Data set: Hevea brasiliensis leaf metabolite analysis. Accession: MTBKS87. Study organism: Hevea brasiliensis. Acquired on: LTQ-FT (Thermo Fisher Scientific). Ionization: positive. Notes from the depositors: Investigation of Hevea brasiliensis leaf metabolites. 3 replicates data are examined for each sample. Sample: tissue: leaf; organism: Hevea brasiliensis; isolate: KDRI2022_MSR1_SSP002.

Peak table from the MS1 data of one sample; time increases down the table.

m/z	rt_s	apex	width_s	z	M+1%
609.283	302	1.0e6	8	1	24
810.421	302	3.8e5	8	2	82
1123.693	302	1.5e5	11	1	66
810.401	302	5.3e4	12	2	78
810.378	302	5.1e4	8	2	81
1101.706	302	4.4e4	12	1	69
309.998	306	4.7e4	14	-	-
308.001	308	3.6e4	27	1	15
1123.679	313	3.4e4	15	-	-
235.181	319	2.9e4	8	1	17
376.038	323	6.2e4	28	1	18
235.181	323	3.7e4	24	1	14
1140.657	326	4.1e4	18	-	-
287.162	327	7.1e4	16	1	15
348.766	329	4.4e4	7	-	-
212.842	329	3.6e4	8	-	-
296.804	331	6.1e4	8	-	-
554.645	331	5.1e4	8	-	-
638.606	331	4.2e4	7	-	-
556.642	331	3.7e4	7	-	-
722.568	331	2.9e4	7	-	-
548.688	332	1.1e5	6	-	-
632.650	332	8.8e4	8	-	-
464.727	332	8.3e4	7	-	-
380.765	332	7.8e4	8	-	-
716.612	332	7.3e4	8	-	-
1139.653	332	6.8e4	18	-	-
550.686	332	5.2e4	6	-	-
634.648	332	4.4e4	6	-	-
802.571	332	3.5e4	5	-	-
466.725	332	3.2e4	8	-	-
382.763	332	2.7e4	8	-	-
800.574	334	4.0e4	6	-	-
718.609	334	4.0e4	10	-	-
884.535	334	3.7e4	6	-	-
374.809	336	2.2e5	8	-	-
626.693	336	1.9e5	8	1	13
290.847	336	1.6e5	8	-	-
710.655	336	1.5e5	8	-	-
712.653	336	1.2e5	8	-	-
794.617	336	9.8e4	6	-	-
292.846	336	6.4e4	6	-	-
206.886	336	6.1e4	12	-	-
290.841	336	4.7e4	8	-	-
376.807	336	4.4e4	6	-	-
374.799	336	3.5e4	8	-	-
290.845	336	3.3e4	8	-	-
669.673	336	2.9e4	6	-	-
710.621	336	2.9e4	8	-	-
206.884	336	2.8e4	12	-	-
542.732	337	2.1e5	8	-	-
458.770	337	1.5e5	8	-	-
544.730	337	1.4e5	8	-	-
460.769	337	9.2e4	6	-	-
878.579	337	7.7e4	6	-	-
796.615	337	5.9e4	6	-	-
880.577	337	5.8e4	6	-	-
964.539	337	5.7e4	6	-	-
962.540	337	4.4e4	6	-	-
206.883	337	3.2e4	8	-	-
542.711	337	3.2e4	8	-	-
632.882	339	5.6e4	7	-	-
716.844	339	3.1e4	7	-	-
548.921	340	3.6e4	5	-	-
464.959	340	3.0e4	10	-	-
235.181	347	4.6e4	6	-	-
381.080	347	3.3e4	6	-	-
266.155	349	3.6e4	7	-	-
266.160	350	1.1e5	7	1	17
475.177	350	3.4e4	6	1	16
378.035	352	6.7e4	17	1	19
235.181	352	4.2e4	6	1	15
309.998	352	3.5e4	13	-	-
308.001	352	3.2e4	34	-	-
490.177	364	1.4e5	9	1	26
652.230	364	6.9e4	11	1	27
814.284	364	3.3e4	9	-	-
564.214	366	1.2e5	9	-	-
490.161	366	2.7e4	12	1	20
810.416	369	6.6e4	23	2	81
439.142	369	5.6e4	9	-	-
325.113	375	5.9e5	8	1	9
325.106	375	1.1e5	10	1	11
325.110	375	8.5e4	10	1	12
337.111	377	4.9e4	10	-	-
332.155	377	3.4e4	6	-	-
522.203	379	3.2e5	12	1	14
527.159	379	2.7e5	9	1	16
1026.372	379	9.9e4	8	1	45
1031.328	379	8.3e4	8	1	37
543.133	379	5.7e4	8	-	-
522.185	379	5.2e4	12	1	34
522.195	379	4.1e4	9	1	17
527.140	379	3.8e4	9	-	-
527.151	379	3.8e4	10	1	32
614.182	379	3.1e4	8	-	-
325.114	381	2.2e5	7	-	-
864.320	381	6.3e4	9	1	24
869.276	381	5.4e4	9	1	24
343.124	381	5.1e4	17	-	-
1206.437	381	3.6e4	11	-	-
667.230	381	2.9e4	15	-	-
381.079	382	8.2e4	7	1	14
360.141	384	1.5e5	19	1	15
378.035	384	6.8e4	26	1	17
505.177	384	4.0e4	13	1	16
360.150	385	6.9e5	19	1	14
365.106	385	3.7e5	10	-	-
360.147	385	1.0e5	20	1	15
365.096	385	7.0e4	23	1	16
342.140	385	5.7e4	9	1	13
685.241	385	5.7e4	19	1	26
684.257	385	5.6e4	11	1	19
649.219	385	5.2e4	8	1	35
487.166	385	5.0e4	11	1	16
504.193	385	4.8e4	9	1	26
689.212	385	4.6e4	12	1	29
509.148	385	3.6e4	9	-	-
1027.356	385	2.8e4	17	1	57
255.098	388	4.1e4	8	-	-
476.198	388	3.0e4	8	-	-
255.097	390	2.7e4	6	-	-
548.162	391	5.2e4	8	-	-
366.109	391	5.2e4	17	-	-
707.222	393	3.8e5	23	1	28
702.267	393	2.8e5	19	1	24
1044.384	393	1.7e5	16	1	41
1049.339	393	7.3e4	18	1	45
702.254	393	6.8e4	18	1	19
707.189	393	6.6e4	20	1	23
704.214	393	6.2e4	11	2	51
702.234	393	6.1e4	19	1	20
587.194	393	5.9e4	13	1	20
1386.499	393	4.9e4	16	1	62
875.273	393	4.8e4	11	2	56
533.155	393	4.4e4	13	2	59
1046.331	393	4.2e4	11	2	69
1044.355	393	2.7e4	18	-	-
707.210	395	6.4e4	21	-	-
245.077	395	4.0e4	11	-	-
586.209	401	3.3e5	8	1	29
928.327	401	5.9e4	8	1	47
244.089	401	4.7e4	10	-	-
244.091	401	3.9e4	13	-	-
608.192	401	3.2e4	8	1	15
244.093	403	1.2e5	13	-	-
487.179	403	4.0e4	8	-	-
716.236	405	2.7e4	7	1	28
495.132	408	4.1e4	22	1	20
490.177	408	3.6e4	22	1	21
746.330	408	3.6e4	16	-	-
380.032	410	2.6e4	16	1	24
471.096	413	6.1e4	6	-	-
235.181	413	5.3e4	9	-	-
589.159	413	4.2e4	8	-	-
351.126	413	3.1e4	8	-	-
247.042	413	2.7e4	5	-	-
457.117	416	2.7e4	6	-	-
473.082	416	2.7e4	9	-	-
235.180	421	5.5e4	27	1	15
235.178	421	2.8e4	33	-	-
752.376	424	2.8e4	6	1	38
497.148	427	7.9e4	10	1	18
492.193	427	5.7e4	10	-	-
235.181	428	5.4e4	18	-	-
321.116	430	7.7e4	9	1	7
1123.679	430	4.9e4	27	1	77
316.160	430	4.3e4	9	-	-
662.214	432	1.9e5	8	1	26
667.170	432	1.1e5	9	1	27
624.235	432	4.4e4	8	-	-
258.095	432	4.2e4	6	-	-
629.190	432	3.5e4	11	-	-
662.203	432	2.6e4	9	-	-
664.117	434	1.2e5	8	1	25
627.175	434	6.0e4	8	-	-
340.121	434	3.5e4	6	-	-
235.181	449	6.8e4	46	1	11
376.029	449	3.1e4	138	-	-
380.032	451	3.7e4	24	1	25
376.038	454	1.6e5	128	1	20
309.998	454	4.9e4	28	-	-
441.019	454	4.7e4	32	-	-
308.001	454	4.6e4	81	-	-
609.272	469	2.9e4	197	1	54
308.091	477	7.2e4	31	1	15
308.092	480	4.9e4	6	1	22
380.032	504	3.0e4	8	1	19
235.181	506	5.7e4	43	-	-
380.032	517	2.9e4	13	-	-
380.032	526	2.8e4	16	-	-
380.032	548	2.7e4	9	1	14
235.181	556	5.1e4	43	1	6
407.043	557	2.8e4	9	-	-
664.117	562	7.2e4	8	1	26
378.035	563	9.0e4	53	1	16
308.001	563	3.7e4	65	1	11
308.085	565	8.7e4	8	1	16
308.094	565	3.5e4	8	-	-
330.073	565	3.2e4	5	-	-
